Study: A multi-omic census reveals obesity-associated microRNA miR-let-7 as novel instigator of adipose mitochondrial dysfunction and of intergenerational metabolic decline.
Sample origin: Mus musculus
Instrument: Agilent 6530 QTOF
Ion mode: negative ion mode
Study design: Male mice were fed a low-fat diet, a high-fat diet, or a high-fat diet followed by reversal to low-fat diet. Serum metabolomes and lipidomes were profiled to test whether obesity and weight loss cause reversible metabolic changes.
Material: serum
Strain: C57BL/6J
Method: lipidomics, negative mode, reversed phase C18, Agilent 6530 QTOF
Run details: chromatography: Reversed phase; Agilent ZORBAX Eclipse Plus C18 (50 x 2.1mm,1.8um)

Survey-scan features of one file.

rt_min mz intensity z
10.28 182.987 1.3e3 -
10.28 643.215 1.1e3 -
10.28 447.028 2.4e3 -
10.28 340.124 1.6e3 -
10.28 421.158 1.5e3 -
10.29 892.826 1.4e3 1
10.30 155.004 2.8e3 -
10.31 291.197 2.1e3 -
10.31 449.002 2.1e3 -
10.31 523.001 1.7e3 -
10.31 471.027 1.4e3 -
10.32 225.022 1.9e3 -
10.32 520.966 1.9e3 -
10.32 547.015 1.3e3 -
10.32 202.029 1.3e3 -
10.32 363.247 1.2e3 -
10.32 949.007 1.2e3 -
10.32 918.848 1.1e3 -
10.33 483.138 1.1e3 -
10.34 309.175 1.9e3 -
10.34 403.119 1.4e3 -
10.34 195.079 1.2e3 -
10.34 192.958 1.1e3 -
10.34 284.988 1.1e3 -
10.34 203.100 1.1e3 -
10.35 447.034 2.1e3 -
10.36 100.998 2.2e3 -
10.36 581.028 1.4e3 -
10.36 489.279 1.4e3 -
10.36 139.007 1.1e3 -
10.36 396.984 1.1e3 -
10.37 220.997 1.8e3 -
10.37 745.001 1.2e3 -
10.37 212.097 1.1e3 -
10.37 217.117 2.8e3 -
10.37 757.024 1.4e3 -
10.37 142.116 1.3e3 -
10.38 155.027 1.9e3 -
10.39 365.029 2.3e3 -
10.40 225.995 1.4e3 -
10.40 464.134 1.2e3 -
10.40 367.007 1.1e3 -
10.40 859.007 1.1e3 -
10.41 440.997 1.8e3 -
10.41 403.117 1.5e3 -
10.41 421.160 1.3e3 -
10.41 367.000 1.3e3 -
10.42 382.134 1.3e3 -
10.42 777.003 1.2e3 -
10.42 282.973 1.8e3 -
10.42 274.960 1.1e3 -
10.43 792.024 1.4e3 -
10.44 341.109 2.5e3 -
10.44 523.002 1.6e3 -
10.44 169.058 1.1e3 -
10.45 383.011 1.3e3 -
10.45 202.030 1.3e3 -
10.45 520.906 1.3e3 -
10.45 401.132 1.3e3 -
10.45 529.012 1.2e3 -
10.46 397.224 1.1e3 -
10.47 906.858 1.1e3 -
10.47 768.999 1.3e3 -
10.47 745.008 1.2e3 -
10.47 826.996 1.1e3 -
10.47 1048.923 1.1e3 -
10.48 181.063 1.1e3 -
10.49 447.022 2.5e3 1
10.49 160.056 1.1e3 -
10.50 449.004 2.0e3 -
10.50 179.056 1.8e3 -
10.50 906.845 1.2e3 1
10.51 299.143 1.7e3 -
10.51 487.302 1.3e3 -
10.51 430.156 1.2e3 -
10.51 192.956 1.1e3 -
10.52 217.120 2.5e3 -
10.52 358.994 2.0e3 -
10.52 423.128 1.4e3 -
10.52 478.988 1.8e3 -
10.52 238.996 1.7e3 -
10.53 209.004 2.5e3 -
10.53 783.021 1.5e3 -
10.53 234.976 1.4e3 -
10.53 499.028 1.4e3 -
10.53 212.099 1.2e3 -
10.53 340.126 1.2e3 -
10.54 101.001 2.1e3 -
10.54 197.961 1.6e3 -
10.55 225.992 1.2e3 -
10.55 308.001 1.2e3 -
10.55 792.997 1.1e3 -
10.56 203.024 1.7e3 -
10.56 611.008 1.1e3 -
10.57 356.969 1.3e3 -
10.57 423.135 1.6e3 -
10.57 337.227 1.4e3 -
10.57 139.005 1.1e3 -
10.58 375.176 1.4e3 -
10.58 219.009 1.3e3 -
10.58 195.081 1.2e3 -
10.59 113.070 3.0e3 -
10.59 421.155 1.6e3 -
10.59 142.115 1.3e3 -
10.59 865.021 1.1e3 -
10.60 309.175 2.1e3 -
10.60 220.998 1.7e3 -
10.60 687.010 1.3e3 -
10.61 225.020 1.8e3 -
10.62 378.099 1.1e3 -
10.63 219.005 1.6e3 -
10.63 471.029 1.5e3 -
10.63 139.008 1.5e3 -
10.64 100.997 2.1e3 -
10.64 374.022 1.1e3 -
10.65 531.002 1.8e3 -
10.65 401.134 1.2e3 -
10.66 179.058 1.5e3 -
10.66 311.166 1.4e3 -
10.66 813.009 1.4e3 -
10.66 472.003 1.3e3 -
10.66 299.144 1.6e3 -
10.66 340.124 1.4e3 -
10.66 949.003 1.3e3 -
10.66 238.999 1.3e3 -
10.66 822.788 1.2e3 1
10.66 382.130 1.2e3 -
10.66 375.180 1.1e3 -
10.67 307.025 2.0e3 -
10.67 522.995 1.3e3 -
10.67 629.017 1.2e3 -
10.68 227.198 1.2e3 -
10.68 225.995 1.2e3 -
10.68 946.896 1.1e3 -
10.69 365.027 2.3e3 -
10.69 319.229 1.5e3 -
10.69 233.028 1.3e3 -
10.70 288.012 2.3e3 -
10.70 920.866 1.8e3 -
10.70 469.205 1.4e3 -
10.70 768.996 1.1e3 -
10.71 605.001 1.4e3 -
10.71 663.017 1.1e3 -
10.72 101.001 2.2e3 -
10.72 687.003 1.5e3 -
10.72 301.007 1.5e3 -
10.73 482.149 1.9e3 -
10.73 240.096 1.7e3 -
10.73 202.033 1.2e3 -
10.73 948.987 1.2e3 -
10.73 908.994 1.1e3 -
10.74 113.070 3.0e3 -
10.74 155.004 2.7e3 -
10.74 440.993 2.1e3 -
10.74 101.017 1.9e3 -
10.74 529.014 1.3e3 -
10.74 383.008 1.1e3 -
10.75 384.933 1.2e3 -
10.76 358.997 2.1e3 -
10.76 226.978 1.4e3 -
10.76 203.099 1.2e3 -
10.76 169.059 1.1e3 -
10.76 464.135 1.3e3 -
10.76 311.170 1.3e3 -
10.76 635.028 1.1e3 -
10.76 234.976 1.1e3 -
10.76 212.098 1.1e3 -
10.76 308.001 1.1e3 -
10.77 454.116 1.1e3 -
10.78 520.965 2.0e3 -
10.78 383.173 1.8e3 -
10.78 423.127 1.7e3 -
10.78 225.025 1.7e3 -
10.79 1037.005 1.8e3 -
10.79 396.984 1.1e3 -
10.80 220.999 1.6e3 -
10.80 299.143 1.5e3 -
10.80 160.057 1.1e3 -
10.80 471.026 1.1e3 -
10.81 447.028 2.4e3 -
10.81 523.001 1.7e3 -
10.81 656.884 1.1e3 -
10.81 467.001 1.1e3 -
10.81 381.226 1.2e3 -
10.82 487.300 1.5e3 -
10.83 274.961 1.3e3 -
10.83 854.997 1.2e3 -
10.83 441.248 1.1e3 -
10.83 622.002 1.1e3 -
10.84 389.289 2.0e3 -
10.84 225.020 1.8e3 -
10.84 1079.979 1.2e3 -
10.85 146.969 1.6e3 -
10.85 489.284 1.5e3 -
10.85 469.273 1.1e3 -
10.85 629.011 1.1e3 -
10.85 238.998 1.3e3 -
10.85 308.002 1.1e3 -
10.86 663.026 1.5e3 -
10.86 181.069 1.3e3 -
10.86 383.013 1.2e3 -
10.86 171.097 1.2e3 -
10.86 657.015 1.1e3 -
10.86 978.978 1.1e3 -
10.86 961.042 1.1e3 -
10.87 356.961 1.3e3 -
10.87 142.115 1.3e3 -
10.87 611.017 1.2e3 -
10.88 217.120 2.7e3 -
10.88 783.023 1.5e3 -
10.88 403.116 1.4e3 -
10.88 384.999 1.1e3 -
10.88 934.884 1.1e3 -
10.89 854.993 1.1e3 -
10.90 240.094 1.5e3 -
10.90 319.230 1.4e3 -
10.90 202.029 1.2e3 -
10.90 520.906 1.2e3 -
10.90 793.004 1.2e3 -
10.90 271.085 1.1e3 -
10.90 635.021 1.1e3 -
10.90 341.109 2.0e3 -
10.90 529.016 1.6e3 -
10.90 219.007 1.4e3 -
10.90 225.995 1.4e3 -
10.90 547.013 1.2e3 -
10.90 339.197 1.1e3 -
10.91 100.997 2.1e3 -
10.91 390.002 1.6e3 -
10.91 282.974 1.5e3 -
10.91 339.201 1.2e3 -
10.92 253.031 2.1e3 -
10.92 423.136 1.5e3 -
10.93 520.963 1.9e3 -
10.93 441.253 1.1e3 -
10.94 302.999 1.3e3 -
10.94 483.133 1.2e3 -
10.94 551.211 1.1e3 -
10.95 469.278 1.1e3 -
10.95 732.995 1.1e3 -
10.95 447.024 2.6e3 -
10.95 397.223 1.3e3 -
10.95 464.137 1.2e3 -
10.96 581.032 1.6e3 -
10.96 635.028 1.3e3 -
10.96 827.002 1.2e3 -
10.97 949.000 1.3e3 -
10.97 769.002 1.2e3 -
10.97 629.019 1.1e3 -
10.98 155.004 3.1e3 -
10.98 238.999 1.3e3 -
10.99 101.017 1.9e3 -
10.99 469.204 1.7e3 -
10.99 192.958 1.3e3 -
10.99 160.056 1.1e3 -
10.99 918.849 1.1e3 -
11.00 449.002 2.3e3 -
11.00 358.998 1.9e3 -
11.00 102.932 1.3e3 -
11.00 554.009 1.2e3 -
11.00 745.018 1.1e3 -
11.00 202.067 1.1e3 -
11.01 288.013 2.3e3 -
11.01 240.977 1.5e3 -
11.01 505.120 1.1e3 -
11.02 551.210 1.2e3 -
11.02 663.012 1.1e3 -
11.03 240.098 1.7e3 -
11.03 390.000 1.6e3 -
11.03 202.027 1.5e3 -
11.04 529.026 1.5e3 -
11.04 717.031 1.2e3 -
11.04 363.135 1.1e3 -
11.05 233.030 1.9e3 -
11.05 948.896 1.7e3 1
11.05 319.228 1.6e3 -
11.05 949.007 1.3e3 -
11.06 269.244 1.5e3 -
11.06 487.303 1.4e3 -
11.06 282.976 1.3e3 -
11.06 920.859 1.2e3 -
11.06 195.083 1.1e3 -
11.07 447.026 2.4e3 -
11.07 225.022 1.8e3 -
11.07 146.969 1.3e3 -
11.08 745.011 1.2e3 -
11.09 288.012 2.5e3 -
11.09 777.009 1.6e3 -
11.09 401.134 1.3e3 -
11.09 142.116 1.2e3 -
11.09 504.131 1.2e3 -
11.09 156.024 1.1e3 -
11.10 159.076 2.6e3 -
11.10 465.019 1.2e3 -
11.10 990.960 1.1e3 -
11.10 711.006 1.1e3 -
11.10 378.096 1.1e3 -
11.10 198.039 1.1e3 -
11.11 274.962 1.1e3 -
11.12 417.034 2.5e3 -
11.12 446.201 2.5e3 1
11.12 297.146 1.1e3 -
11.13 553.028 1.6e3 -
11.13 341.114 1.6e3 -
11.14 101.000 2.1e3 -
11.14 220.997 1.7e3 -
11.14 138.020 1.4e3 -
11.14 381.226 1.3e3 -
11.14 292.200 1.3e3 -
11.14 285.024 1.1e3 -
11.14 469.203 1.6e3 -
11.14 1053.897 1.1e3 -
11.15 363.247 1.7e3 -
11.15 219.005 1.6e3 -
11.15 373.201 1.4e3 -
11.15 663.024 1.2e3 -
11.15 241.215 1.2e3 -
11.16 155.028 1.7e3 -
11.16 225.028 1.6e3 -
11.16 294.178 1.4e3 -
11.16 284.267 1.3e3 -
11.16 160.058 1.2e3 -
11.16 948.992 1.2e3 -
11.16 203.099 1.1e3 -
11.17 400.144 2.8e3 -
11.17 613.004 2.4e3 -
11.17 202.031 1.3e3 -
11.17 611.018 1.2e3 -
11.17 297.151 1.1e3 -
11.18 217.122 2.5e3 -
11.18 282.250 2.4e3 -
11.18 382.131 1.3e3 -
11.19 121.030 2.6e3 -
11.19 422.133 2.6e3 -
11.19 319.229 2.4e3 -
11.19 203.028 2.0e3 -
11.19 522.999 1.5e3 3
11.19 441.250 1.2e3 -
11.19 181.071 1.2e3 -
11.19 297.245 1.2e3 -
11.19 419.237 1.1e3 -
11.19 198.034 1.1e3 -
11.19 695.007 2.2e3 -
11.19 403.121 1.5e3 -
11.19 367.355 1.4e3 -
11.19 284.033 1.2e3 -
11.19 401.236 1.1e3 -
11.20 353.203 2.6e3 -
11.20 352.212 1.8e3 -
11.20 261.133 1.2e3 -
11.21 381.228 1.3e3 -
11.21 889.002 1.1e3 -
11.22 581.027 1.6e3 -
11.22 139.005 1.4e3 -
11.22 693.007 1.2e3 -
11.23 339.199 1.6e3 -
11.23 397.224 1.6e3 -
11.23 271.086 1.2e3 -
11.23 711.015 1.1e3 -
11.24 311.167 2.7e3 -
11.24 297.082 1.9e3 -
11.24 383.009 1.2e3 -
11.24 474.403 1.1e3 -
11.24 113.070 2.4e3 -
11.24 238.997 1.5e3 -
11.24 169.061 1.3e3 -
11.24 274.962 1.2e3 -
11.24 441.253 1.2e3 -
11.24 359.184 1.1e3 -
11.24 581.392 1.1e3 -
11.25 217.120 2.4e3 -
11.25 341.109 2.0e3 -
11.25 423.134 1.8e3 -
11.25 301.005 1.4e3 -
11.25 297.147 1.3e3 -
11.25 813.011 1.3e3 -
11.26 256.235 2.7e3 -
11.26 531.004 1.9e3 -
11.26 1037.002 1.8e3 -
11.26 284.265 1.4e3 -
11.26 138.019 1.4e3 -
11.27 325.182 2.5e3 -
11.27 356.965 1.9e3 -
11.27 240.097 1.8e3 -
11.27 961.040 1.7e3 -
11.27 340.123 1.5e3 -
11.27 551.209 1.3e3 -
11.27 949.007 1.3e3 -
11.27 379.090 1.3e3 -
11.27 312.170 1.1e3 -
11.28 288.013 2.7e3 -
11.28 421.156 2.6e3 -
11.28 449.003 2.0e3 -
11.28 378.099 1.4e3 -
11.28 745.009 1.2e3 -
11.29 376.100 2.8e3 -
11.29 179.056 2.1e3 -
11.29 227.200 1.9e3 -
11.29 358.994 1.9e3 -
11.29 241.215 1.7e3 -
